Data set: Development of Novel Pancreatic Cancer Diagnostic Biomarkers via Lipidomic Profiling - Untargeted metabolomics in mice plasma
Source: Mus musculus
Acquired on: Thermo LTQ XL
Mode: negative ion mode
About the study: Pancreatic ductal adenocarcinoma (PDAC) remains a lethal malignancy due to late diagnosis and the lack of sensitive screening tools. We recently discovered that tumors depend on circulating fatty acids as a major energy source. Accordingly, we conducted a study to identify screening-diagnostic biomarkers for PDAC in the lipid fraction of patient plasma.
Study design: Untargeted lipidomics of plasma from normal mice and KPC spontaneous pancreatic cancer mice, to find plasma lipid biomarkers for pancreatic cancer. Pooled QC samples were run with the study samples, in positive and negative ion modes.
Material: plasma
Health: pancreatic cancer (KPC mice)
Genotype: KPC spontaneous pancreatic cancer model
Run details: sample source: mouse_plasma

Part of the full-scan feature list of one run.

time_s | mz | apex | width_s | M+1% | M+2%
244 | 480.3 | 3.3e5 | 6 | 25 | -
245 | 377.3 | 4.8e5 | 5 | 24 | -
245 | 376.3 | 2.3e5 | 5 | - | -
245 | 452.3 | 1.0e6 | 4 | 23 | -
245 | 511.3 | 2.1e5 | 5 | - | -
245 | 255.2 | 1.9e5 | 5 | - | -
246 | 433.3 | 2.6e5 | 4 | - | -
246 | 530.3 | 1.6e5 | 7 | - | -
246 | 254.2 | 1.5e5 | 3 | - | -
246 | 417.2 | 1.4e5 | 3 | - | -
247 | 299.3 | 2.5e5 | 11 | - | -
247 | 285.2 | 1.7e5 | 16 | - | -
249 | 566.3 | 1.8e6 | 4 | 28 | 5
249 | 173.0 | 1.7e5 | 13 | - | -
249 | 506.3 | 1.2e5 | 3 | - | -
249 | 556.3 | 9.5e4 | 3 | - | -
250 | 478.3 | 4.7e5 | 4 | 24 | -
250 | 281.2 | 1.1e5 | 3 | - | -
252 | 465.3 | 4.1e6 | 7 | 30 | 5
253 | 271.2 | 4.0e5 | 4 | - | -
254 | 433.3 | 9.5e5 | 4 | 26 | -
254 | 377.3 | 2.3e5 | 3 | - | -
254 | 533.3 | 1.0e5 | 4 | - | -
254 | 298.2 | 9.0e5 | 4 | - | -
255 | 493.4 | 1.3e5 | 4 | - | -
257 | 479.3 | 2.6e5 | 6 | - | -
259 | 268.2 | 1.1e6 | 5 | 17 | -
260 | 447.3 | 2.5e6 | 5 | 27 | 5
260 | 312.3 | 2.1e6 | 5 | 19 | -
260 | 554.3 | 1.8e5 | 5 | - | -
262 | 493.3 | 1.1e5 | 3 | - | -
263 | 249.0 | 7.2e4 | 2 | - | -
264 | 327.2 | 1.2e6 | 3 | 22 | -
265 | 745.6 | 1.7e5 | 6 | - | -
265 | 191.0 | 3.3e5 | 4 | - | -
266 | 669.6 | 2.7e5 | 9 | 44 | -
266 | 659.5 | 2.0e5 | 7 | - | -
267 | 303.2 | 3.6e5 | 3 | - | -
269 | 349.3 | 7.9e5 | 3 | 18 | -
269 | 113.0 | 3.2e5 | 11 | - | -
269 | 351.3 | 2.7e5 | 3 | - | -
269 | 363.2 | 1.4e6 | 2 | - | -
270 | 347.2 | 1.1e6 | 3 | 23 | -
270 | 327.3 | 2.9e5 | 12 | - | -
270 | 341.3 | 2.9e5 | 11 | - | -
270 | 313.3 | 2.9e5 | 12 | - | -
270 | 355.3 | 1.9e5 | 11 | - | -
271 | 363.2 | 3.2e6 | 3 | 22 | -
271 | 299.3 | 3.2e5 | 4 | - | -
271 | 279.2 | 5.3e5 | 4 | - | -
271 | 389.2 | 2.2e5 | 7 | - | -
272 | 405.3 | 2.4e5 | 3 | - | -
273 | 461.3 | 8.1e5 | 4 | 25 | -
273 | 326.3 | 5.6e5 | 4 | - | -
273 | 282.2 | 3.2e5 | 4 | - | -
273 | 568.4 | 1.3e6 | 8 | 30 | -
273 | 480.3 | 7.9e5 | 4 | 25 | -
273 | 374.2 | 6.1e5 | 7 | - | -
275 | 205.0 | 3.7e5 | 4 | - | -
275 | 558.3 | 1.0e5 | 3 | - | -
276 | 173.0 | 1.6e5 | 7 | - | -
276 | 465.3 | 1.1e5 | 5 | - | -
278 | 330.2 | 1.9e5 | 3 | - | -
279 | 369.3 | 7.3e4 | 5 | - | -
281 | 326.3 | 3.0e6 | 5 | 20 | -
282 | 461.3 | 3.4e6 | 5 | 27 | 4
283 | 299.3 | 1.9e5 | 4 | - | -
284 | 113.0 | 3.6e5 | 5 | - | -
284 | 377.3 | 2.6e5 | 4 | - | -
284 | 459.3 | 1.8e5 | 3 | - | -
284 | 282.2 | 1.6e5 | 2 | - | -
286 | 340.3 | 1.2e7 | 5 | 21 | 2
286 | 296.3 | 5.8e6 | 5 | 18 | -
286 | 339.2 | 1.8e5 | 2 | - | -
286 | 365.2 | 1.7e5 | 3 | - | -
287 | 475.3 | 1.6e7 | 5 | 30 | 4
287 | 431.3 | 2.8e5 | 4 | - | -
287 | 115.6 | 1.8e5 | 10 | - | -
287 | 146.3 | 1.5e5 | 2 | - | -
289 | 857.5 | 5.6e5 | 6 | 48 | -
291 | 539.3 | 5.2e5 | 5 | 32 | -
291 | 327.3 | 2.3e5 | 14 | - | -
291 | 833.5 | 2.0e5 | 4 | - | -
291 | 465.3 | 6.8e5 | 4 | 27 | -
291 | 404.3 | 5.8e5 | 5 | 26 | -
291 | 341.3 | 3.1e5 | 6 | - | -
291 | 281.2 | 2.5e5 | 2 | - | -
292 | 883.5 | 3.9e5 | 4 | 53 | -
292 | 355.3 | 2.8e5 | 14 | - | -
292 | 191.0 | 3.6e5 | 4 | - | -
292 | 369.3 | 2.7e5 | 11 | - | -
292 | 209.0 | 1.6e5 | 2 | - | -
294 | 383.4 | 2.3e5 | 8 | - | -
294 | 283.0 | 1.2e5 | 2 | - | -
295 | 173.0 | 1.5e5 | 3 | - | -
298 | 412.3 | 2.5e5 | 4 | - | -
299 | 375.3 | 1.4e6 | 5 | 23 | -
299 | 309.2 | 3.3e5 | 6 | - | -
299 | 431.3 | 2.5e5 | 2 | - | -
300 | 391.3 | 7.0e6 | 4 | 25 | 4
300 | 411.3 | 1.1e6 | 5 | - | -
300 | 413.3 | 3.7e5 | 5 | - | -
300 | 377.3 | 2.2e6 | 6 | 21 | -
300 | 489.3 | 1.9e6 | 4 | 32 | -
300 | 379.3 | 7.0e5 | 6 | - | -
300 | 310.3 | 6.0e5 | 4 | - | -
300 | 427.3 | 4.3e5 | 4 | - | -
301 | 354.3 | 1.2e6 | 5 | - | -
302 | 369.3 | 1.7e5 | 4 | - | -
302 | 341.3 | 1.4e5 | 3 | - | -
302 | 402.3 | 4.5e5 | 6 | 26 | -
302 | 205.0 | 4.0e5 | 4 | - | -
302 | 383.3 | 1.4e5 | 4 | - | -
304 | 417.3 | 5.2e5 | 3 | - | -
305 | 873.5 | 1.1e5 | 2 | - | -
305 | 169.0 | 1.4e5 | 7 | - | -
309 | 146.3 | 2.4e5 | 6 | - | -
310 | 115.6 | 3.2e5 | 5 | - | -
310 | 77.4 | 2.2e5 | 18 | - | -
310 | 93.6 | 2.2e5 | 6 | - | -
310 | 77.4 | 2.0e5 | 5 | - | -
310 | 77.4 | 1.9e5 | 11 | - | -
310 | 885.5 | 1.7e6 | 9 | 48 | 16
310 | 146.3 | 2.8e5 | 9 | - | -
310 | 77.4 | 2.0e5 | 12 | - | -
310 | 106.2 | 1.8e5 | 22 | - | -
310 | 374.5 | 1.4e5 | 8 | - | -
311 | 489.3 | 2.2e6 | 5 | 29 | -
311 | 465.3 | 5.6e5 | 11 | 26 | -
311 | 115.6 | 2.9e5 | 6 | - | -
311 | 115.6 | 2.1e5 | 19 | - | -
311 | 354.3 | 1.3e6 | 6 | 23 | -
313 | 115.6 | 3.3e5 | 16 | - | -
313 | 93.6 | 2.2e5 | 17 | - | -
317 | 503.3 | 1.4e7 | 5 | 31 | 4
317 | 368.3 | 8.0e6 | 5 | 24 | -
317 | 324.3 | 3.5e6 | 6 | 21 | -
317 | 459.3 | 1.7e5 | 3 | - | -
319 | 857.5 | 1.9e5 | 2 | - | -
319 | 146.3 | 2.4e5 | 18 | - | -
319 | 402.3 | 2.9e5 | 3 | - | -
320 | 370.3 | 2.6e5 | 9 | - | -
321 | 115.6 | 2.1e5 | 7 | - | -
321 | 353.3 | 2.8e5 | 3 | - | -
321 | 383.3 | 2.0e5 | 10 | - | -
322 | 397.4 | 2.1e5 | 10 | - | -
322 | 355.3 | 2.0e5 | 8 | - | -
322 | 247.1 | 1.8e5 | 4 | - | -
326 | 473.3 | 3.3e5 | 4 | - | -
326 | 321.3 | 1.9e5 | 6 | - | -
326 | 369.3 | 3.2e5 | 11 | - | -
326 | 338.3 | 2.9e5 | 5 | - | -
328 | 901.5 | 3.0e5 | 4 | 57 | -
328 | 386.3 | 1.8e5 | 2 | - | -
328 | 169.0 | 1.7e5 | 9 | - | -
328 | 411.4 | 1.6e5 | 8 | - | -
329 | 503.3 | 1.8e6 | 4 | 34 | -
329 | 368.3 | 1.2e6 | 4 | - | -
329 | 459.3 | 5.2e5 | 3 | - | -
330 | 455.3 | 6.0e5 | 4 | - | -
330 | 337.3 | 5.2e5 | 5 | - | -
331 | 419.3 | 7.0e6 | 5 | 26 | 5
331 | 403.3 | 1.8e6 | 5 | 28 | -
331 | 441.3 | 5.7e5 | 5 | - | -
331 | 324.3 | 1.9e5 | 3 | - | -
331 | 439.3 | 1.6e6 | 5 | 27 | -
333 | 352.3 | 5.3e5 | 6 | 21 | -
333 | 370.3 | 2.6e5 | 4 | - | -
333 | 487.3 | 5.8e5 | 6 | 28 | -
333 | 505.3 | 1.6e5 | 3 | - | -
334 | 521.3 | 2.0e5 | 3 | - | -
334 | 169.0 | 1.6e5 | 76 | - | -
334 | 386.3 | 3.1e5 | 4 | - | -
334 | 342.3 | 1.2e5 | 3 | - | -
334 | 397.4 | 1.0e5 | 23 | - | -
335 | 449.3 | 1.8e5 | 4 | - | -
338 | 369.3 | 1.1e5 | 11 | - | -
338 | 483.3 | 7.0e4 | 3 | - | -
339 | 445.3 | 2.5e6 | 5 | 29 | 4
339 | 481.3 | 2.2e5 | 5 | - | -
339 | 146.3 | 9.7e4 | 21 | - | -
340 | 383.4 | 1.4e5 | 14 | - | -
340 | 425.4 | 9.0e4 | 13 | - | -
341 | 909.6 | 7.0e4 | 2 | - | -
341 | 402.3 | 1.3e5 | 4 | - | -
342 | 433.3 | 2.5e5 | 5 | - | -
342 | 469.3 | 6.6e4 | 2 | - | -
342 | 115.6 | 1.0e5 | 3 | - | -
343 | 885.5 | 1.5e5 | 8 | 55 | -
343 | 517.3 | 8.5e4 | 4 | - | -
344 | 465.3 | 9.5e4 | 22 | - | -
346 | 487.3 | 1.4e6 | 4 | 29 | -
347 | 352.3 | 1.8e6 | 5 | 22 | -
347 | 215.0 | 7.5e4 | 87 | - | -
347 | 115.6 | 1.1e5 | 7 | - | -
348 | 473.3 | 1.5e6 | 5 | 28 | -
349 | 338.3 | 2.1e6 | 5 | 23 | -
349 | 531.4 | 2.1e5 | 5 | 37 | -
349 | 396.3 | 1.7e5 | 5 | - | -
349 | 567.4 | 1.1e5 | 4 | - | -
350 | 324.3 | 2.1e5 | 4 | - | -
350 | 459.3 | 7.7e4 | 3 | - | -
351 | 425.4 | 6.4e4 | 11 | - | -
352 | 250.1 | 6.1e4 | 12 | - | -
353 | 439.4 | 6.1e4 | 5 | - | -
355 | 729.6 | 1.7e5 | 7 | 53 | -
355 | 533.3 | 1.6e5 | 4 | - | -
355 | 115.6 | 1.0e5 | 20 | - | -
355 | 778.6 | 7.9e4 | 4 | - | -
355 | 77.4 | 6.9e4 | 8 | - | -
355 | 93.6 | 6.7e4 | 11 | - | -
355 | 77.4 | 6.3e4 | 4 | - | -
356 | 398.3 | 2.5e5 | 4 | - | -
356 | 719.6 | 2.1e5 | 7 | 53 | -
359 | 699.6 | 9.4e4 | 5 | - | -
359 | 709.6 | 5.5e4 | 2 | - | -
360 | 115.6 | 8.1e4 | 8 | - | -
360 | 229.2 | 4.2e4 | 6 | - | -
360 | 113.0 | 2.0e5 | 38 | - | -
360 | 257.2 | 4.7e4 | 4 | - | -
362 | 366.3 | 4.8e5 | 5 | 22 | -
362 | 501.3 | 4.0e5 | 5 | 31 | -
363 | 550.4 | 7.8e4 | 3 | - | -
363 | 139.0 | 5.2e4 | 16 | - | -
364 | 415.3 | 9.4e4 | 4 | - | -
364 | 249.0 | 5.5e4 | 14 | - | -
364 | 467.3 | 6.6e4 | 13 | - | -
365 | 643.6 | 2.4e5 | 6 | 42 | 29
365 | 653.6 | 1.9e5 | 6 | 41 | -
369 | 380.4 | 1.1e6 | 5 | 25 | -
369 | 515.4 | 8.9e5 | 5 | 34 | -
369 | 398.3 | 5.5e5 | 5 | 25 | -
369 | 533.3 | 3.3e5 | 4 | 33 | -
369 | 146.3 | 6.0e4 | 8 | - | -
370 | 414.3 | 3.9e5 | 5 | 28 | -
370 | 370.3 | 1.5e5 | 5 | - | -
371 | 549.3 | 2.3e5 | 5 | 38 | -
371 | 745.5 | 7.4e4 | 5 | - | -
372 | 299.3 | 3.7e4 | 12 | - | -
373 | 285.2 | 3.7e4 | 11 | - | -
373 | 257.2 | 3.6e4 | 12 | - | -
374 | 173.1 | 4.0e4 | 12 | - | -
376 | 501.3 | 3.3e5 | 5 | 33 | -
376 | 366.3 | 3.3e5 | 6 | 24 | -
376 | 115.6 | 4.0e4 | 15 | - | -
379 | 411.4 | 4.2e4 | 12 | - | -
379 | 760.6 | 3.7e4 | 2 | - | -
379 | 397.4 | 3.4e4 | 8 | - | -
379 | 327.3 | 3.1e4 | 5 | - | -
379 | 201.1 | 2.6e4 | 5 | - | -
386 | 380.4 | 2.2e6 | 5 | 25 | 3
386 | 336.4 | 5.8e4 | 5 | - | -
387 | 515.4 | 1.6e6 | 5 | 34 | 5
387 | 471.4 | 4.6e4 | 4 | - | -
387 | 115.6 | 3.4e4 | 12 | - | -
388 | 93.6 | 3.2e4 | 12 | - | -
388 | 77.4 | 3.1e4 | 5 | - | -
389 | 744.6 | 9.2e4 | 6 | 46 | -
390 | 800.5 | 5.3e4 | 7 | - | -
393 | 173.0 | 2.3e5 | 39 | - | -
393 | 850.6 | 3.9e4 | 6 | - | -
393 | 257.2 | 2.5e4 | 12 | - | -
395 | 173.1 | 3.2e4 | 14 | - | -
395 | 285.2 | 2.6e4 | 15 | - | -
395 | 271.2 | 2.3e4 | 7 | - | -
395 | 243.2 | 2.2e4 | 5 | - | -
395 | 299.3 | 2.1e4 | 7 | - | -
397 | 229.2 | 2.5e4 | 6 | - | -
398 | 77.4 | 1.9e4 | 6 | - | -
399 | 826.6 | 6.4e4 | 6 | 46 | -
401 | 669.6 | 2.1e4 | 13 | - | -
401 | 250.1 | 7.4e4 | 72 | - | -
401 | 160.9 | 3.6e4 | 16 | - | -
401 | 239.1 | 3.0e4 | 47 | - | -
402 | 193.0 | 3.9e4 | 17 | - | -
402 | 115.6 | 2.8e4 | 13 | - | -
402 | 77.4 | 2.5e4 | 10 | - | -
402 | 93.6 | 2.4e4 | 12 | - | -
402 | 77.4 | 2.4e4 | 9 | - | -
402 | 299.3 | 1.9e4 | 5 | - | -
403 | 146.3 | 1.8e4 | 3 | - | -
405 | 747.6 | 1.5e5 | 5 | 43 | -
405 | 115.6 | 3.8e4 | 24 | - | -
408 | 207.0 | 3.0e4 | 13 | - | -
409 | 103.0 | 1.4e5 | 20 | - | -
409 | 187.0 | 1.1e5 | 23 | - | -
409 | 175.0 | 6.3e4 | 29 | - | -
410 | 513.3 | 3.3e4 | 6 | - | -
410 | 539.3 | 2.2e4 | 4 | - | -
411 | 850.6 | 5.2e4 | 8 | 50 | -
413 | 762.5 | 5.1e4 | 6 | 43 | -
413 | 425.4 | 1.4e4 | 5 | - | -
416 | 356.3 | 3.1e4 | 6 | - | -
416 | 582.5 | 8.0e4 | 6 | 37 | -
419 | 826.6 | 6.2e4 | 7 | 44 | -
419 | 197.0 | 9.4e3 | 10 | - | -
420 | 738.5 | 2.1e4 | 5 | - | -
422 | 451.3 | 1.2e4 | 6 | - | -
425 | 802.6 | 7.5e4 | 11 | 46 | 13
425 | 367.3 | 8.0e3 | 4 | - | -
426 | 764.5 | 1.6e4 | 5 | - | -
432 | 451.3 | 1.5e4 | 3 | - | -
435 | 187.0 | 1.1e5 | 7 | - | -
435 | 175.0 | 8.9e4 | 7 | - | -
435 | 828.6 | 5.9e4 | 10 | 49 | -
435 | 207.0 | 3.7e4 | 6 | - | -
435 | 138.0 | 1.9e4 | 28 | - | -
437 | 173.0 | 4.1e5 | 4 | - | -
437 | 193.0 | 7.0e4 | 2 | - | -
437 | 160.9 | 6.7e4 | 2 | - | -
439 | 111.0 | 7.3e4 | 7 | - | -
440 | 521.3 | 1.8e5 | 7 | - | -
442 | 113.0 | 3.2e5 | 7 | - | -
443 | 115.6 | 1.6e5 | 7 | - | -
443 | 772.5 | 1.1e5 | 5 | - | -
444 | 229.2 | 8.7e4 | 11 | - | -
444 | 722.5 | 8.8e5 | 5 | 44 | -
444 | 469.3 | 7.3e5 | 7 | 30 | -
444 | 495.3 | 6.3e5 | 8 | 29 | -
444 | 515.4 | 1.7e5 | 5 | - | -
444 | 285.2 | 1.5e5 | 10 | - | -
444 | 146.3 | 1.5e5 | 8 | - | -
444 | 327.3 | 1.4e5 | 9 | - | -
444 | 313.3 | 1.4e5 | 10 | - | -
444 | 271.2 | 1.3e5 | 10 | - | -
444 | 243.2 | 1.3e5 | 9 | - | -
444 | 257.2 | 1.3e5 | 10 | - | -
444 | 355.3 | 1.2e5 | 10 | - | -
444 | 453.4 | 1.2e5 | 8 | - | -
444 | 341.3 | 1.2e5 | 10 | - | -
444 | 303.2 | 1.1e5 | 2 | - | -
444 | 77.4 | 1.1e5 | 4 | - | -
444 | 369.3 | 1.1e5 | 6 | - | -
444 | 411.4 | 1.0e5 | 9 | - | -
445 | 299.3 | 1.9e5 | 10 | - | -
445 | 115.6 | 1.6e5 | 8 | - | -
445 | 748.5 | 1.6e5 | 4 | - | -
445 | 439.4 | 1.3e5 | 10 | - | -
445 | 93.7 | 1.2e5 | 7 | - | -
445 | 383.3 | 9.9e4 | 9 | - | -
449 | 160.9 | 7.3e4 | 4 | - | -
453 | 115.6 | 3.4e4 | 16 | - | -
454 | 173.1 | 3.0e4 | 10 | - | -
454 | 171.0 | 2.0e4 | 45 | - | -
454 | 327.3 | 1.5e4 | 5 | - | -
456 | 816.6 | 3.0e4 | 5 | - | -
458 | 669.6 | 1.9e4 | 11 | - | -
460 | 138.0 | 2.1e4 | 27 | - | -
461 | 778.6 | 2.6e4 | 5 | - | -
461 | 77.4 | 1.7e4 | 7 | - | -
462 | 878.6 | 2.7e4 | 7 | - | -
466 | 804.6 | 5.9e4 | 9 | 47 | -
469 | 197.0 | 1.1e4 | 10 | - | -
469 | 183.0 | 1.1e4 | 7 | - | -
471 | 103.0 | 1.5e5 | 34 | - | -
475 | 572.4 | 1.9e4 | 5 | - | -
477 | 854.6 | 5.6e4 | 11 | 48 | -
478 | 766.5 | 3.1e4 | 7 | 47 | -
478 | 495.3 | 2.7e4 | 14 | - | -
479 | 115.6 | 2.1e4 | 6 | - | -
479 | 138.0 | 1.5e4 | 28 | - | -
479 | 160.9 | 1.4e4 | 3 | - | -
491 | 175.0 | 9.3e4 | 8 | - | -
491 | 187.0 | 1.2e5 | 9 | - | -
491 | 207.0 | 4.3e4 | 7 | - | -
493 | 160.9 | 3.1e4 | 9 | - | -
493 | 830.6 | 9.2e4 | 22 | 44 | -
495 | 201.0 | 2.5e4 | 8 | - | -
495 | 774.5 | 2.1e4 | 5 | - | -
495 | 669.6 | 1.8e4 | 6 | - | -
499 | 157.0 | 3.1e4 | 9 | - | -
499 | 155.0 | 2.2e4 | 14 | - | -
501 | 115.6 | 3.8e4 | 18 | - | -
501 | 77.4 | 2.6e4 | 7 | - | -
501 | 93.7 | 2.5e4 | 8 | - | -
503 | 139.0 | 2.0e4 | 5 | - | -
503 | 187.1 | 2.7e4 | 8 | - | -
503 | 313.3 | 1.9e4 | 6 | - | -
504 | 669.6 | 2.1e4 | 9 | - | -
507 | 750.5 | 4.1e4 | 7 | - | -
507 | 857.6 | 2.1e4 | 9 | - | -
508 | 103.0 | 2.9e4 | 9 | - | -
508 | 193.0 | 3.9e4 | 24 | - | -
508 | 160.9 | 3.3e4 | 13 | - | -
508 | 201.1 | 2.4e4 | 14 | - | -
508 | 313.3 | 2.0e4 | 5 | - | -
511 | 856.6 | 4.4e4 | 17 | - | -
511 | 543.5 | 4.1e4 | 9 | - | -
516 | 609.6 | 3.1e4 | 6 | - | -
516 | 77.4 | 1.9e4 | 5 | - | -
516 | 229.2 | 3.1e4 | 45 | - | -
516 | 271.2 | 2.4e4 | 36 | - | -
517 | 257.2 | 2.8e4 | 45 | - | -
517 | 115.6 | 2.8e4 | 11 | - | -
517 | 299.3 | 2.5e4 | 41 | - | -
517 | 243.2 | 2.9e4 | 44 | - | -
517 | 285.2 | 2.5e4 | 37 | - | -
517 | 313.3 | 2.0e4 | 6 | - | -
521 | 215.1 | 2.0e4 | 7 | - | -
523 | 139.0 | 3.0e4 | 26 | - | -
